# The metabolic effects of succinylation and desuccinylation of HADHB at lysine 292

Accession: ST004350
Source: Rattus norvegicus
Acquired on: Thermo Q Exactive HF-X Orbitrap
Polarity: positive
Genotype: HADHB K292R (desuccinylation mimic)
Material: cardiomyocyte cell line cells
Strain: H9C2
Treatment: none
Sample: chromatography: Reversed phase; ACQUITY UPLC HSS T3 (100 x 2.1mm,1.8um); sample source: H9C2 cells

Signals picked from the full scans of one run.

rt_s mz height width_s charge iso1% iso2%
525 81.3958 1.5e6 4 - - -
526 130.4921 7.3e6 42 - - -
526 406.7465 6.7e6 4 - - -
526 198.0169 6.7e6 7 - - -
526 407.7551 6.2e6 4 2 70 -
526 358.3684 5.2e6 7 - - -
526 402.7354 5.1e6 7 2 71 -
526 398.7621 4.8e6 4 - - -
526 134.5298 4.2e6 3 - - -
526 729.5861 4.1e6 5 - - -
526 242.2842 3.8e6 4 - - -
526 394.2426 3.7e6 4 - - -
526 370.9626 3.7e6 4 - - -
526 270.3151 3.5e6 6 - - -
526 252.0193 3.5e6 11 - - -
526 431.7566 3.4e6 4 - - -
526 764.5235 3.4e6 2 - - -
526 278.9714 3.2e6 15 - - -
526 718.5314 2.7e6 7 - - -
526 476.3138 2.2e6 5 - - -
526 118.0653 2.1e6 13 - - -
526 282.2793 2.0e6 9 - - -
526 723.5196 1.8e6 9 - - -
527 726.5474 5.4e6 4 - - -
527 393.2609 2.8e6 6 - - -
527 124.5436 1.7e6 5 - - -
527 109.5174 1.4e6 6 - - -
527 111.0348 1.3e6 6 - - -
528 84.0448 6.5e6 73 - - -
528 480.3070 1.1e6 3 - - -
528 115.0159 5.0e6 7 - - -
528 338.3424 4.2e6 19 - - -
528 116.0155 3.4e6 7 - - -
528 93.5042 2.6e6 7 - - -
528 153.0405 2.2e6 9 - - -
528 256.2639 1.6e6 14 - - -
528 171.0764 1.3e6 6 - - -
528 162.9843 1.2e6 5 - - -
529 206.9915 4.5e6 11 - - -
529 208.9910 3.0e6 13 - - -
529 166.0862 2.5e6 20 - - -
529 146.1656 2.1e6 11 - - -
529 173.0785 1.3e6 9 - - -
529 163.9685 1.2e6 4 - - -
529 268.9991 1.1e6 6 - - -
530 348.0709 1.9e6 19 - - -
530 129.1387 1.6e6 46 - - -
530 103.5079 1.2e6 4 - - -
531 193.0061 2.8e6 13 - - -
531 102.5094 1.9e6 7 - - -
531 150.5056 3.1e6 12 - - -
531 139.1461 2.8e6 21 - - -
531 150.0051 2.7e6 10 - - -
531 236.9569 2.6e6 55 - - -
531 149.5055 2.1e6 19 - - -
531 131.0349 1.6e6 13 - - -
531 228.1956 1.6e6 6 - - -
531 115.0869 1.6e6 23 - - -
532 194.1177 1.8e6 26 - - -
532 153.0771 1.2e6 7 - - -
532 186.0765 1.1e6 5 - - -
533 90.0918 4.0e6 36 - - -
533 151.0619 1.3e6 10 - - -
533 112.8959 1.1e6 13 - - -
535 307.5104 2.5e6 16 - - -
535 115.0756 1.4e6 7 - - -
535 114.0554 1.2e6 10 - - -
535 99.0445 1.2e6 7 - - -
535 153.1277 9.5e5 4 - - -
536 881.6608 4.4e6 6 - - -
536 357.9315 1.6e6 5 - - -
536 233.1174 1.1e6 7 - - -
537 147.0308 4.0e6 30 - - -
537 835.3079 3.4e6 4 - - -
537 137.0373 1.5e6 28 - - -
537 296.9259 7.3e6 28 1 20 -
538 218.9846 2.1e6 38 - - -
538 151.5071 1.4e6 9 - - -
538 142.1229 1.3e6 7 - - -
540 110.0111 5.5e6 9 - - -
540 215.9812 4.2e6 31 - - -
540 110.0061 1.7e6 18 - - -
540 112.0228 1.2e6 7 - - -
540 933.9273 1.1e6 4 - - -
540 549.9666 2.4e6 24 - - -
540 294.9313 1.1e6 22 - - -
541 160.0104 1.4e6 10 - - -
541 102.1154 1.3e6 5 - - -
541 120.9666 1.2e6 4 - - -
541 238.9524 1.1e6 17 - - -
542 241.0019 1.6e6 14 - - -
542 834.7874 1.5e6 6 - - -
542 199.0157 1.3e6 13 - - -
542 612.1816 1.2e6 18 - - -
543 139.4971 2.9e6 27 - - -
543 119.0254 2.2e6 26 - - -
543 126.5347 1.8e6 17 - - -
543 131.0349 1.3e6 8 - - -
543 275.9844 1.1e6 7 - - -
543 90.0091 7.9e6 35 - - -
543 84.0812 7.1e6 24 - - -
543 199.9753 2.8e6 22 - - -
543 881.6608 2.7e6 8 - - -
543 188.0491 1.5e6 27 - - -
543 89.0034 1.2e6 7 - - -
543 372.9631 1.2e6 10 - - -
544 364.4798 7.4e6 25 2 29 -
544 202.0159 2.6e6 28 - - -
544 232.9613 2.0e6 31 - - -
544 195.0208 1.1e6 17 - - -
545 146.0194 6.5e6 37 - - -
545 145.0351 5.2e6 32 - - -
545 206.0404 5.0e6 46 - - -
545 150.0565 3.1e6 32 - - -
545 197.0183 3.1e6 16 - - -
545 121.0235 1.8e6 15 - - -
545 343.4746 1.7e6 19 - - -
545 99.0106 1.4e6 11 - - -
545 136.9403 1.3e6 14 - - -
545 440.0873 1.3e6 23 - - -
545 112.1124 1.0e6 29 - - -
545 205.0565 8.4e5 7 - - -
546 370.9624 4.7e6 30 - - -
546 77.9993 4.0e6 28 - - -
546 408.9181 1.5e6 21 - - -
546 160.9838 1.4e6 18 - - -
546 263.0113 1.0e6 16 - - -
546 284.2951 9.6e5 6 - - -
546 194.0219 2.1e6 30 - - -
547 110.0123 6.3e6 14 - - -
547 165.9829 5.3e6 38 - - -
547 109.0275 9.8e5 16 - - -
547 183.0101 9.5e5 5 - - -
547 307.0833 9.2e5 7 - - -
548 119.5232 4.6e6 20 - - -
548 181.9780 3.5e6 43 - - -
548 110.0373 1.8e6 10 - - -
548 107.5176 1.7e6 16 - - -
548 365.4818 1.4e6 16 - - -
548 136.0758 1.2e6 10 - - -
548 127.0342 1.2e6 41 - - -
548 199.0391 1.1e6 22 - - -
548 132.5364 9.6e5 32 - - -
548 109.7201 9.4e5 7 - - -
549 125.5298 3.0e6 38 - - -
549 208.0697 2.6e6 16 - - -
549 187.0166 2.2e6 34 - - -
549 357.9315 1.4e6 14 - - -
549 120.0807 1.1e6 9 - - -
549 120.1025 9.5e5 10 - - -
549 170.9611 7.9e5 6 - - -
549 115.0696 7.9e5 7 - - -
549 378.9579 2.1e6 28 - - -
549 126.0219 1.5e6 36 - - -
549 322.4644 1.2e6 12 - - -
550 110.0137 5.3e6 7 - - -
550 105.5202 5.2e6 31 - - -
550 122.0251 1.8e6 18 - - -
550 277.9710 1.4e6 23 - - -
550 391.2852 1.2e6 15 - - -
550 120.9665 1.1e6 9 - - -
550 88.1126 8.3e5 7 - - -
550 122.9646 6.9e5 5 - - -
551 270.9335 1.2e6 18 - - -
551 115.0952 1.1e6 9 - - -
551 148.0971 6.6e5 4 - - -
551 332.9341 2.0e6 39 - - -
551 166.0227 1.6e6 21 - - -
551 334.8822 1.3e6 12 - - -
551 251.0472 1.2e6 7 - - -
551 225.0316 1.1e6 16 - - -
551 149.0162 9.3e5 16 - - -
551 217.1588 8.1e5 5 - - -
552 114.5256 4.1e6 24 - - -
552 89.0601 2.3e6 23 - - -
552 343.9685 1.2e6 16 - - -
552 228.1956 9.9e5 26 - - -
552 163.0466 7.0e5 6 - - -
553 116.5244 5.2e6 41 - - -
553 143.0400 2.9e6 19 - - -
553 235.9592 2.0e6 30 - - -
553 185.0501 2.0e6 32 - - -
553 163.1410 1.1e6 7 - - -
553 172.1697 9.7e5 4 - - -
553 128.9923 7.8e5 7 - - -
554 227.0600 3.5e6 34 - - -
554 190.9672 9.3e5 16 - - -
554 76.0650 6.9e5 17 - - -
554 141.0142 2.2e6 17 - - -
554 83.0634 1.6e6 4 - - -
555 110.0277 5.3e6 5 - - -
555 197.0175 2.6e6 18 - - -
555 233.9596 1.0e6 13 - - -
555 148.0600 9.9e5 12 - - -
555 213.0155 9.0e5 4 - - -
556 110.0293 4.6e6 13 - - -
556 252.9669 1.6e6 28 - - -
556 537.1658 1.4e6 22 - - -
557 108.0154 1.1e6 20 - - -
557 89.0114 9.8e5 4 - - -
